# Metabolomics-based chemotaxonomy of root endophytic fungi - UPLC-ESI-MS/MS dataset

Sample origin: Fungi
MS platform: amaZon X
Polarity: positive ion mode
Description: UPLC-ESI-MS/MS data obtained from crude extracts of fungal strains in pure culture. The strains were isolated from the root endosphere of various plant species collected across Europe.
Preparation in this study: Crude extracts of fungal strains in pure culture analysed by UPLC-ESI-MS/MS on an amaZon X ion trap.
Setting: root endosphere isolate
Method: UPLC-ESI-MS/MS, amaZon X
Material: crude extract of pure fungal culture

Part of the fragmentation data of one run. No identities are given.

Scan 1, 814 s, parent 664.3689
strong (>30%): 340.0229 348.9392 350.0604 406.0199 519.2634 523.1152 549.2518 564.2794 583.2385 605.3102 648.1799 662.4037
medium (5-30%): 221.9281 268.9906 285.0219 288.0844 320.9282 351.1124 354.1779 407.0045 409.0643 475.2071 517.2719 524.2736 533.2878 534.1911 561.2406 563.2562 582.0848 585.5249 607.3613 608.2357 608.9905 644.5887 646.9284 647.2565

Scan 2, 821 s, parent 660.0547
strong (>30%): 225.0216 346.9432 347.9904 402.9650 403.9403 404.9284 573.2864 574.1957 579.1469 615.3969 641.3304
medium (5-30%): 257.0218 282.9282 329.1158 333.9281 348.9638 351.1468 439.1165 448.1472 453.1991 471.0531 535.1428 535.3879 551.2095 575.2670 577.0463 578.0840 584.0219 585.2940 589.3297 603.2410 604.3271 607.5842 631.6135 640.3967 641.6845

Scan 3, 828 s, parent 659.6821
strong (>30%): 346.8671 348.9976 403.0378 533.1456 601.3981 602.3083 641.3265
medium (5-30%): 381.1149 404.9296 416.1469 425.0218 432.8667 440.3968 459.0627 472.0893 509.0532 511.1468 532.3347 533.4321 535.2291 542.2092 547.1467 549.0767 563.1468 573.3265 574.3033 579.0533 598.5217 613.0270 615.2873 616.2403 617.2903 622.4907 625.1476 630.3031 632.2408

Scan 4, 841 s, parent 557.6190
strong (>30%): 299.9854 302.9200 305.0216 309.0529 353.0846 370.9901 401.1136 442.9594 474.7456 488.2130 513.3031 523.7407 540.3694 541.3677
medium (5-30%): 218.9583 323.8956 332.9575 346.9905 357.0558 389.9894 424.1143 471.9912 476.0268 510.2696 514.5231 538.8979 540.5227 541.1761
weak (<5%): 276.9475 414.8866 539.1896

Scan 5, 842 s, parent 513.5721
strong (>30%): 216.9283 248.9906 326.7098 433.0849 495.0886 495.9141 496.0536 496.2429
medium (5-30%): 194.8961 223.0850 260.8344 283.0531 306.0204 327.1175 329.9953 371.9505 389.0218 407.9281 428.0510 443.0529 450.2930 469.1152 497.1149 497.3391

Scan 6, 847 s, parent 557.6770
strong (>30%): 369.2404 399.0851 450.9647 510.0846 539.5541 540.2188
medium (5-30%): 274.0207 293.9576 371.9861 423.0892 429.2391 474.8297 476.0179 538.3329 541.1199
weak (<5%): 520.2910

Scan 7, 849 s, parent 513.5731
strong (>30%): 174.8337 213.0178 227.0518 232.9585 428.8967 429.1844
medium (5-30%): 348.9473

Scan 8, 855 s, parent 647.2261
strong (>30%): 335.0539 391.0290 566.1924 628.1793 645.4330
medium (5-30%): 195.0217 270.0817 317.0851 317.8345 333.0181 333.9309 336.0441 350.1498 361.9599 389.0288 392.8470 444.8036 454.3700 475.2435 489.2545 490.2427 508.2096 512.0568 517.1509 523.2092 527.3652 537.2094 559.1232 565.0819 565.3359 583.0542 587.2701 589.3038 609.4136 627.3718 630.4348

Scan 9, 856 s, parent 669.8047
strong (>30%): 332.9963 389.0606 641.3890
medium (5-30%): 319.0054 330.1781 330.9924 333.1193 334.0282 373.3568 377.1790 387.0218 391.0137 413.3669 414.9594 434.9279 456.9280 463.0842 496.1156 517.2006 527.3345 528.2406 529.2719 535.1781 541.2093 543.1780 559.2405 582.3683 600.2721 605.3974 611.2237 615.2324 619.2720 625.4291 637.3970 652.4839 653.3084

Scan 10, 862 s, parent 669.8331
strong (>30%): 333.0175 388.9770 580.4593
medium (5-30%): 272.9906 329.8349 331.9282 358.9904 368.9281 375.1092 387.0567 389.2489 428.1466 464.9908 467.1783 473.1156 481.1474 483.1163 501.1395 501.5567 504.2408 505.3666 514.2095 519.2120 541.1469 544.1230 549.1775 552.2429 589.3342 595.4594 605.1702 607.3344 608.2717 614.2798 639.3658 652.4619 653.2740

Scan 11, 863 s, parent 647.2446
strong (>30%): 335.0164 389.0182 390.9583 507.2953 537.2075 565.1627 645.4060
medium (5-30%): 222.9123 224.9875 268.9914 280.9283 306.8344 320.9915 333.0067 351.0844 392.0942 393.1462 443.0221 460.8340 481.0264 488.9592 489.2446 491.3968 500.3030 517.2186 519.2404 520.2305 531.6157 533.2405 535.2479 550.4910 575.0536 587.3156 603.3972 628.6469 631.0214

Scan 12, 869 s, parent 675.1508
strong (>30%): 335.0468 545.2149 673.2939
medium (5-30%): 254.8655 267.9279 300.8349 320.0951 335.9915 336.8038 360.9591 364.8655 377.0257 390.9619 391.1785 394.0532 405.9598 410.1506 419.0530 510.3678 520.2096 535.2375 541.3037 543.2222 544.2112 545.3983 558.3028 563.3844 564.3343 590.2095 591.2495 593.1816 627.5842 639.4066 655.3440 657.2407 659.3757

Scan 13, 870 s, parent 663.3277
strong (>30%): 489.1787 551.1991 552.2134 607.3005 608.2679
medium (5-30%): 197.9595 336.9280 404.9631 439.1784 446.9594 466.7092 490.2606 491.1156 491.9280 495.1138 496.0655 519.2903 520.0837 533.1660 537.2717 549.1873 550.2354 555.1398 575.2429 606.0217 643.5534 647.2311 661.3627
weak (<5%): 253.0626 381.0651 382.0347 406.8973 545.2646 591.3980 605.2095 645.4226

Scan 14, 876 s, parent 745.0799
strong (>30%): 663.3564 664.3271
medium (5-30%): 607.2106 608.3113 664.0765 665.3574
weak (<5%): 609.4163 661.5555 664.6057 665.0831 665.5060 666.2402 676.2147

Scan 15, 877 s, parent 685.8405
strong (>30%): 274.9402 387.1102 515.2039 641.3347
medium (5-30%): 313.1777 364.9287 370.0531 404.9593 430.0542 434.8651 474.2721 494.3971 515.4496 533.1423 546.3645 559.2399 571.3029 573.2723 585.0845 585.7629 598.2388 603.2404 605.2718 628.3032 640.4464 643.1766 648.5214 649.3116 649.4604 667.3798 668.3837 668.9597 684.2436
weak (<5%): 369.0218 374.9909 493.2399

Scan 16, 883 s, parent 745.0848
strong (>30%): 663.3604 664.3311
medium (5-30%): 571.1477 607.2205 608.1796 663.7960 665.3441
weak (<5%): 462.9904 465.0217 499.3654 601.4592 603.4590 613.3029 662.8559 675.2097 675.3987 685.3661 687.1167 699.3967 701.3969 721.6469

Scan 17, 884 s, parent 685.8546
strong (>30%): 405.0852 512.1783 513.3213 514.1470 519.3966 546.2137 597.0842 627.4553 640.1220
medium (5-30%): 197.1462 286.1151 342.9280 356.9836 375.9276 430.9817 436.7403 478.9918 487.1003 515.1913 516.3359 525.3339 527.1157 530.2719 541.2184 543.4907 545.4553 558.0540 572.3337 598.4598 604.4266 612.3649 625.1456 641.2133 667.5241 668.6783 674.2435

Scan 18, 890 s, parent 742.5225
strong (>30%): 607.2753 663.3608 664.3694
medium (5-30%): 389.3027 419.0227 459.1472 461.8735 551.2363 601.1477 608.2405 609.2715 656.5873 659.1472 662.9595 665.1888 667.3354 675.3658
weak (<5%): 395.0844 479.9916 495.9593 516.2412 551.9586 661.4889 664.9014 673.5828 682.3976 716.2428 740.5829

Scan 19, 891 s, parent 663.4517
strong (>30%): 552.1833 607.2830
medium (5-30%): 258.1582 305.8975 338.0218 375.3657 420.8969 448.9004 449.1237 455.0240 462.9578 481.0528 489.3573 495.0312 496.2150 549.9281 551.0707 563.3324 581.2957 601.4599 607.5377 608.2200 646.2097 661.5297
weak (<5%): 220.9590 265.9430 291.1161 335.9555 489.0993 544.1481 544.3788 549.1152 551.3202 588.3340 644.2746 644.5895

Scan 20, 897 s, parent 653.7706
strong (>30%): 316.9998
medium (5-30%): 318.1807 343.1792 373.0731 461.1518 478.8662 481.2387 617.3574 619.7721 635.4047 637.6479
weak (<5%): 317.9207 352.9896 372.0869 385.1452 424.9628 431.8955 456.0530 524.9275 550.1781 573.9735 597.3622 609.2399

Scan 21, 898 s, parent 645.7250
strong (>30%): 332.9842 378.9907 545.1762 546.3860
medium (5-30%): 211.0226 268.8353 309.1158 311.0841 315.0527 363.0578 380.1317 388.8882 389.0890 389.9600 391.1778 394.1151 433.0820 441.1163 449.1465 450.0533 454.3655 460.3968 467.1145 473.2733 489.2093 505.1944 513.0538 547.1461 555.3347 563.2498 565.1619 601.2219 617.3391 621.3034 626.9903 628.3884

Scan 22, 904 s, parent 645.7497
strong (>30%): 332.8988 333.0779 388.9824 390.0284
medium (5-30%): 196.8624 274.9282 305.0544 313.1469 317.1465 318.9593 334.1153 334.9813 377.0840 389.2008 394.1784 445.1152 458.4961 473.3030 496.1463 507.0677 507.9590 508.2147 535.2094 545.4283 558.8355 561.2408 564.9590 565.2640 574.9901 601.2416 617.3966 626.4293 626.8980 627.3203 628.3564 629.3657

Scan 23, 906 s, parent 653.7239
strong (>30%): 317.0644 318.0423
medium (5-30%): 313.0842 314.9266 319.1171 334.9280 372.9822 373.3707 398.0842 399.0844 411.0212 436.0837 439.0227 452.2407 477.5528 555.3969 565.1465 569.2717 571.3032 581.2719 607.1648 609.3047 620.4280 634.5536 636.0851
weak (<5%): 336.9886 374.0207 404.9008 617.3710

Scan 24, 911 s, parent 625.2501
strong (>30%): 623.3674
medium (5-30%): 230.9276 239.1160 315.0220 330.8969 337.0221 361.0845 367.9908 371.0531 374.1781 382.1154 443.2403 452.9911 475.2404 478.0331 479.1155 485.1781 491.4278 543.4272 544.1793 554.1345 563.0726 587.3336 589.3469 591.4285 607.3027 623.6155
weak (<5%): 254.9602 346.9576 353.9575 395.1455 425.0831 501.2391 546.9465 547.1299 587.7781

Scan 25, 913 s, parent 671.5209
strong (>30%): 320.9904 332.9682 333.9325 336.9324 390.0835 390.9586 409.1157 443.7404 460.0814 573.2098 589.3027 601.4065 607.3653 609.4596 655.6472
medium (5-30%): 203.0216 264.1139 330.9653 332.7391 335.0539 388.9286 393.0836 455.9893 489.0209 519.1738 554.2716 602.2404 617.5531 624.2511 626.4596 627.3463 637.5536 640.4910 642.3598 654.1161 655.2700

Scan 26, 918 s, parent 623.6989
strong (>30%): 358.9738 390.9284 436.9908 472.0532 473.0218 477.0847 478.2408 507.1474 541.0527 545.0952 564.3031 565.1780 578.1786 579.0977 579.3121
medium (5-30%): 210.8949 224.0511 346.0205 350.9594 363.0530 367.1472 368.0844 372.9582 397.1141 412.9638 434.9281 439.0844 443.1157 453.1145 523.1763 536.2982 547.2725 553.2102 559.1780 596.1433
weak (<5%): 384.9474

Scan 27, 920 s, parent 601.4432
strong (>30%): 275.9590 301.2110 347.0850 363.1466 382.9276 430.9913 471.7789 474.8782 519.9595 520.1486 532.2604 554.8336 555.2726 557.0839 599.3649
medium (5-30%): 359.0843 415.0520 417.0212 529.2084 559.3340 583.2908
weak (<5%): 326.8547 419.8542 463.1688

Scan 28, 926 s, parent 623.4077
strong (>30%): 621.3852
medium (5-30%): 179.8967 287.0215 304.9276 329.8967 339.2737 344.9281 352.8344 366.1782 369.0218 375.0835 380.9910 395.1157 409.1803 448.0849 453.9862 457.0529 469.3028 492.0532 493.3034 541.2718 563.3031 579.1777 588.4278 589.2407 605.1207 606.3969 607.3969 621.5497
weak (<5%): 253.0517 462.9276 508.1148 540.7108 555.2705 577.9592 581.1421

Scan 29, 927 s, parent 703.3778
strong (>30%): 290.8663 328.9279 390.9906 419.0535 577.6783 581.2405 591.0853 617.1155 685.0537 686.4063 701.3701
medium (5-30%): 274.8649 291.1658 372.0628 419.8973 435.1465 447.1083 495.1785 527.0795 559.3642 567.2666 568.4265 589.2725 629.9618 634.4910 657.3025 667.4287
weak (<5%): 349.8848 418.8625 421.0792

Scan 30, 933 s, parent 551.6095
strong (>30%): 208.8346 241.0531 263.1782 296.0841 298.2055 299.3024 309.0241 378.9591 418.0529 493.2093 507.1786 508.0533 534.3344 534.9908
medium (5-30%): 201.9898 283.9274 295.2717 297.0217 303.0787 376.9900 425.0219 428.2084 449.1942 463.1769 505.4408 508.4170 533.3021 533.5279 535.2506 536.3636
weak (<5%): 270.9491 502.2050 532.2994
